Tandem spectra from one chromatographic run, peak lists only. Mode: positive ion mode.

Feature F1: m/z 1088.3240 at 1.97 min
M/Z,I(rel)
162.0546,28
166.8156,18
208.0603,406
263.9100,20
269.0793,29
286.1070,51
287.0541,213
332.1124,1000
409.4046,19
449.1075,201
754.0867,27
884.9983,22

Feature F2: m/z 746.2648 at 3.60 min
M/Z,I(rel)
75.9102,38
82.9192,51
184.0119,49
191.0710,100
193.0860,56
293.0796,48
312.0988,69
313.9561,45
323.0894,74
336.8062,85
340.1181,106
369.0971,64
386.1231,1000
388.1393,119
466.0356,51
746.2646,79

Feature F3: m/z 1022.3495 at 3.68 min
M/Z,I(rel)
71.0499,48
85.0290,71
123.8595,32
129.0546,44
220.1326,43
231.9746,32
266.1385,1000
287.0546,795
449.1068,657
737.4079,36
747.3014,56
962.6087,36

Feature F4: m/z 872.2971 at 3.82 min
M/Z,I(rel)
161.0595,33
208.0601,167
232.1341,39
261.1142,30
278.1387,1000
287.0538,103
307.0602,21
325.0703,35
337.0688,32
340.1323,19
355.0807,29
370.7975,22
379.0825,51
409.0889,38
421.0928,25
427.1029,50
439.1000,27
457.1125,138
475.1170,28
481.1133,44
499.1261,35
511.1234,47
523.1244,32
529.1331,19
541.1336,35
559.1428,45
577.1568,82
595.1661,46

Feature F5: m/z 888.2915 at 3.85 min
M/Z,I(rel)
161.0595,16
208.0603,177
215.1067,26
219.0655,12
232.1328,44
261.1120,34
278.1385,1000
303.0497,171
465.1039,29

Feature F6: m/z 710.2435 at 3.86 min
M/Z,I(rel)
189.9490,19
199.2143,20
208.0603,172
215.1059,34
221.9772,21
232.1328,32
251.9300,18
257.1771,18
261.1129,35
271.0594,134
278.1385,1000
433.1134,20
440.3154,20
548.1887,27
573.9199,22

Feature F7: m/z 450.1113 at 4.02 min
M/Z,I(rel)
208.0604,132
287.0549,405
288.0581,1000

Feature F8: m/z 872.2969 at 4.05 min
M/Z,I(rel)
71.0498,11
161.0600,98
197.0966,16
201.0917,12
205.0498,37
208.0599,20
215.1070,50
217.1227,31
219.1020,29
232.1335,91
234.1493,35
243.1018,32
261.1122,253
278.1386,1000
287.0548,327
396.2019,11
449.1084,61
747.4821,10

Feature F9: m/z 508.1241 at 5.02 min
M/Z,I(rel)
162.0543,25
164.0696,10
182.0800,13
208.0598,17
299.0540,20
301.0706,18
415.0800,17
429.0938,11
433.0909,44
435.1053,23
444.1085,10
444.2729,29
447.1103,22
462.1181,913
464.1343,65
472.2711,26
490.2821,56
491.0938,10
508.1241,1000

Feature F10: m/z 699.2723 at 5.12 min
M/Z,I(rel)
131.0494,26
133.0608,44
137.0598,112
147.0438,29
151.0390,484
163.0752,23
167.0701,74
175.0753,16
179.0703,46
181.0493,83
191.0702,1000
205.0865,24
209.0801,64
219.1018,22
223.0959,17
231.0647,23
233.0809,37
235.0956,46
263.0914,171
327.1223,35
337.1059,18
351.1203,15
355.1170,123
357.1342,17
359.1471,17
369.1342,43
387.1436,414
517.1843,46

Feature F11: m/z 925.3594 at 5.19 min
M/Z,I(rel)
133.0609,92
167.0702,468
173.0602,117
181.0496,359
191.0701,446
203.0704,139
205.0860,351
209.0815,142
217.0858,94
219.1017,90
233.0811,120
235.0969,165
247.0964,438
263.0906,156
265.1072,102
267.0976,201
301.0705,70
307.1174,99
383.1488,70
385.1265,226
387.1445,137
416.1465,566
417.1542,888
425.1605,81
443.1704,101
565.2065,1000
595.2173,104
613.2276,259

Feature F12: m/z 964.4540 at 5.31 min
M/Z,I(rel)
106.9346,22
460.3040,23
640.3476,1000
802.3991,435
964.4514,400

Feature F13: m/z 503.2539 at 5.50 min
M/Z,I(rel)
81.9507,9
89.0065,11
98.0968,78
137.0593,47
175.0744,19
233.2011,324
251.1053,13
255.0470,10
311.1274,28
323.1251,14
350.1350,16
368.1490,148
485.2509,37
503.2530,1000

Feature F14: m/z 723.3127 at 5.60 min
M/Z,I(rel)
56.0548,39
74.9595,46
131.1247,46
153.0507,45
208.0596,56
233.2003,64
301.0701,141
334.0663,51
519.2474,115
594.8987,55
669.1686,61
723.3106,1000

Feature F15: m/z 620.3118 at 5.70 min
M/Z,I(rel)
96.0586,7
98.0968,142
138.0733,7
207.1347,8
219.1866,7
309.1619,9
334.1439,19
388.2077,8
428.1499,54
469.2498,53
485.2067,184
500.9263,8
523.2235,8
542.9523,7
620.3118,1000

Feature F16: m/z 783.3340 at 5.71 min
M/Z,I(rel)
79.8856,59
147.1934,75
175.1124,68
233.2018,148
252.0441,69
301.0698,171
388.9731,96
670.5460,88
746.1125,74
783.3312,1000

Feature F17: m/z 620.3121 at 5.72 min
M/Z,I(rel)
98.0968,185
144.0995,37
355.3766,34
428.1495,58
469.2463,50
485.2076,218
620.3110,1000

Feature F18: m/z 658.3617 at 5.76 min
M/Z,I(rel)
50.0734,19
74.8726,17
82.9049,21
114.0872,22
130.1588,19
348.7145,23
364.0515,26
371.4028,25
466.4735,23
478.3156,76
504.3327,413
566.3091,122
584.3083,30
596.3758,23
640.3472,267
658.3543,1000

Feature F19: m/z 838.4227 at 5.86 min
M/Z,I(rel)
73.0181,27
127.9351,29
142.1198,31
165.1275,34
208.0609,184
262.0669,34
263.3249,33
267.1586,41
285.1709,177
311.1661,63
328.1914,68
335.7217,35
346.2011,129
374.1982,55
420.2390,59
448.2326,93
466.2442,193
630.3628,73
658.3575,140
676.3688,1000
774.3241,33
838.4274,146

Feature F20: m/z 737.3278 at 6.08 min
M/Z,I(rel)
86.1114,7
98.0969,46
138.9878,7
145.0494,6
233.2012,119
251.9446,7
273.1944,11
293.2220,25
300.1411,7
317.0783,7
393.2771,6
437.2645,101
548.5870,7
600.2092,13
648.8370,7
737.3274,1000

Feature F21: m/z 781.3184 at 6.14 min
M/Z,I(rel)
98.0968,63
157.8553,11
190.1545,11
233.2013,56
262.1761,11
301.0704,23
481.2485,10
523.2170,12
533.2645,1000
737.3267,124
781.3169,319

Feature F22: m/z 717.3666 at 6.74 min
M/Z,I(rel)
107.0323,46
221.0606,52
261.0336,59
336.9555,69
336.9932,124
337.0298,53
337.0439,43
392.9060,56
451.9895,58
548.4543,58
555.3138,112
702.3236,60
717.3672,1000

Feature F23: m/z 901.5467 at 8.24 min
M/Z,I(rel)
517.2242,17
529.2231,37
531.2361,15
535.2319,17
545.2179,80
547.2322,68
562.2203,24
563.2274,281
573.2130,53
579.2598,16
589.2424,24
591.2332,64
593.2783,26
595.2526,24
605.2388,307
606.2465,17
607.2557,80
609.2714,19
621.2349,17
622.2404,150
623.2490,987
823.5150,46
841.5220,24
851.5125,46
869.5154,21
873.5524,48
883.5349,167
901.5424,1000

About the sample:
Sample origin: Baptisia
Acquired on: Orbitrap Fusion
Setting: botanical garden, adult live plants
Study: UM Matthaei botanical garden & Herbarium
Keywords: Plant peptides
